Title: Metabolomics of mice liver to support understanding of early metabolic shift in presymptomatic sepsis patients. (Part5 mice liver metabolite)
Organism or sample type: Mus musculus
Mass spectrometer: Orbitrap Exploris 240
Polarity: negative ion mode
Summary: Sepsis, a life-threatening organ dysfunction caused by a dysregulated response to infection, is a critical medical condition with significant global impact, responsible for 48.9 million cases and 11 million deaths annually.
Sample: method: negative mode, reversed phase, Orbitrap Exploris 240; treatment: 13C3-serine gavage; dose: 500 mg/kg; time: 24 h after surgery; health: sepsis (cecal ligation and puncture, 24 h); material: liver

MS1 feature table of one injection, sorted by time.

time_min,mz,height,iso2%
2.62,227.960,1.5e5,-
2.62,136.863,1.4e5,-
2.62,256.894,1.4e5,-
2.62,234.934,1.2e5,-
2.62,312.911,1.0e5,-
2.62,275.906,1.0e5,-
2.62,373.890,9.0e4,34
2.62,385.891,8.5e4,-
2.62,348.888,8.1e4,-
2.62,219.928,6.6e4,-
2.62,322.940,6.4e4,-
2.62,330.916,6.1e4,-
2.62,225.934,5.9e4,-
2.62,350.885,5.3e4,-
2.63,218.939,3.3e5,32
2.63,298.906,3.0e5,66
2.63,292.871,2.2e5,13
2.63,381.943,1.6e5,-
2.63,262.015,1.5e5,13
2.63,208.910,1.5e5,-
2.63,290.010,1.2e5,-
2.63,244.963,1.1e5,-
2.63,383.939,1.1e5,-
2.63,210.958,9.2e4,-
2.63,250.905,9.1e4,-
2.63,244.004,8.8e4,-
2.63,210.907,8.7e4,-
2.63,260.934,7.2e4,-
2.63,311.883,6.6e4,-
2.63,256.963,6.5e4,-
2.63,243.062,5.6e4,-
2.64,155.874,2.4e5,-
2.64,157.872,1.7e5,-
2.64,257.819,1.0e5,-
2.65,267.146,6.1e4,-
2.65,304.145,5.9e4,-
2.69,187.861,5.1e4,-
2.76,267.146,1.1e5,-
2.77,102.949,2.5e5,-
2.77,156.030,7.6e4,-
2.79,123.902,1.6e5,-
2.80,100.934,3.8e5,-
2.80,283.856,7.5e4,-
2.84,310.932,6.7e4,-
2.84,323.903,6.0e4,-
2.84,285.931,5.9e4,-
2.85,307.984,2.9e5,-
2.85,291.920,8.6e4,-
2.85,365.942,5.8e4,-
2.89,102.934,7.1e4,-
2.90,129.936,2.7e5,-
2.90,173.926,1.2e5,-
2.90,144.923,1.2e5,-
2.90,133.907,1.0e5,-
2.90,85.947,7.9e4,-
2.90,210.879,6.9e4,-
2.90,119.907,6.0e4,-
2.95,133.907,1.0e5,-
2.96,263.071,1.5e5,-
2.99,102.949,2.7e5,-
2.99,182.897,6.0e4,-
3.00,180.900,2.2e5,-
3.01,237.931,5.1e4,-
3.04,344.031,6.9e4,-
3.08,332.031,1.7e5,-
3.08,322.003,1.6e5,-
3.08,311.974,1.5e5,-
3.08,313.971,8.2e4,-
3.08,324.000,5.1e4,-
3.12,123.902,1.6e5,-
3.12,143.884,9.3e4,-
3.12,102.934,7.2e4,-
3.14,352.853,7.2e4,-
3.14,498.785,5.3e4,-
3.16,317.937,1.0e5,70
3.16,453.786,5.7e4,-
3.16,327.965,5.3e4,-
3.17,248.950,5.0e4,-
3.19,102.949,2.8e5,-
3.19,155.874,1.9e5,-
3.19,494.790,6.1e4,-
3.21,133.907,1.3e5,-
3.22,248.904,1.0e5,-
3.24,303.913,9.2e4,-
3.24,122.894,5.2e4,-
3.26,148.919,5.4e4,-
3.27,307.856,1.5e5,-
3.27,656.715,9.2e4,-
3.27,169.907,7.4e4,-
3.27,220.909,7.2e4,-
3.27,145.941,5.0e4,-
3.29,153.912,1.7e5,-
3.29,102.934,7.3e4,-
3.32,137.036,8.0e4,-
3.34,68.996,3.7e5,-
3.34,100.934,2.5e5,-
3.35,249.091,1.7e5,-
3.39,129.936,2.8e5,-
3.39,219.863,2.1e5,-
3.39,265.890,1.0e5,-
3.39,119.908,5.8e4,-
3.42,102.949,2.8e5,-
3.42,338.859,6.4e4,-
3.45,116.929,2.8e5,-
3.45,199.899,1.9e5,-
3.45,238.875,1.4e5,-
3.45,293.885,1.3e5,-
3.45,91.912,9.4e4,-
3.45,242.887,7.6e4,-
3.45,119.907,7.5e4,-
3.45,141.912,5.8e4,-
3.46,213.873,1.2e5,-
3.47,68.996,3.7e5,-
3.47,223.902,1.4e5,-
3.49,244.130,1.7e5,-
3.49,133.907,1.2e5,-
3.49,275.919,9.5e4,-
3.49,252.916,8.0e4,-
3.49,145.881,6.5e4,-
3.49,136.902,5.0e4,-
3.54,173.093,3.7e5,-
3.54,102.949,2.8e5,-
3.54,203.104,1.1e5,-
3.54,155.910,5.5e4,-
3.55,116.928,2.9e5,-
3.55,226.900,7.8e4,-
3.56,102.934,7.2e4,-
3.57,100.934,2.6e5,-
3.60,134.865,3.3e5,-
3.60,164.836,6.4e4,-
3.61,170.046,3.2e5,-
3.61,128.035,2.8e5,-
3.61,277.953,1.1e5,-
3.61,278.942,8.9e4,-
3.61,144.067,7.3e4,-
3.61,339.838,5.3e4,-
3.62,286.973,3.1e5,-
3.62,276.945,2.9e5,-
3.62,348.898,2.5e5,88
3.62,287.982,1.6e5,9
3.62,322.950,1.1e5,31
3.62,430.032,6.6e4,-
3.62,316.915,5.8e4,-
3.62,352.892,5.7e4,-
3.62,242.984,5.2e4,-
3.64,270.979,1.1e5,-
3.65,100.934,3.2e5,-
3.65,119.908,7.6e4,-
3.67,102.949,3.0e5,-
3.69,133.907,1.1e5,-
3.74,153.913,1.6e5,-
3.74,496.790,5.0e4,-
3.75,293.885,1.3e5,-
3.77,167.021,1.6e5,-
3.77,129.867,1.5e5,-
3.77,165.005,1.1e5,-
3.77,123.878,9.9e4,-
3.77,220.909,7.2e4,-
3.77,145.881,6.2e4,-
3.77,210.879,6.2e4,-
3.79,189.871,1.3e5,-
3.79,275.919,9.6e4,-
3.79,125.899,6.2e4,-
3.82,348.859,2.1e5,-
3.82,264.981,2.0e5,-
3.82,276.018,1.7e5,-
3.82,474.092,7.9e4,-
3.82,321.015,7.4e4,-
3.82,266.978,7.2e4,-
3.82,265.989,7.0e4,-
3.82,256.948,5.6e4,-
3.82,284.026,5.5e4,-
3.82,145.941,5.0e4,-
3.82,187.861,5.0e4,-
3.83,360.099,3.3e5,-
3.83,102.949,2.8e5,-
3.83,342.997,2.2e5,-
3.83,231.020,1.3e5,-
3.83,433.948,1.2e5,-
3.83,389.003,1.0e5,-
3.83,254.952,9.9e4,-
3.83,596.882,9.9e4,-
3.83,406.104,9.1e4,-
3.83,428.087,7.3e4,-
3.83,332.968,6.6e4,-
3.83,220.991,6.3e4,-
3.83,213.918,5.6e4,-
3.83,287.988,5.2e4,-
3.89,157.872,1.2e5,-
3.92,102.949,2.7e5,-
3.93,656.715,9.7e4,16
3.94,213.873,1.1e5,-
3.94,143.884,8.2e4,-
3.94,230.115,7.3e4,-
3.94,122.894,5.9e4,-
3.94,309.856,5.3e4,-
3.96,265.890,8.9e4,-
3.96,228.846,6.0e4,-
3.97,205.936,5.2e4,-
3.98,465.787,1.1e5,-
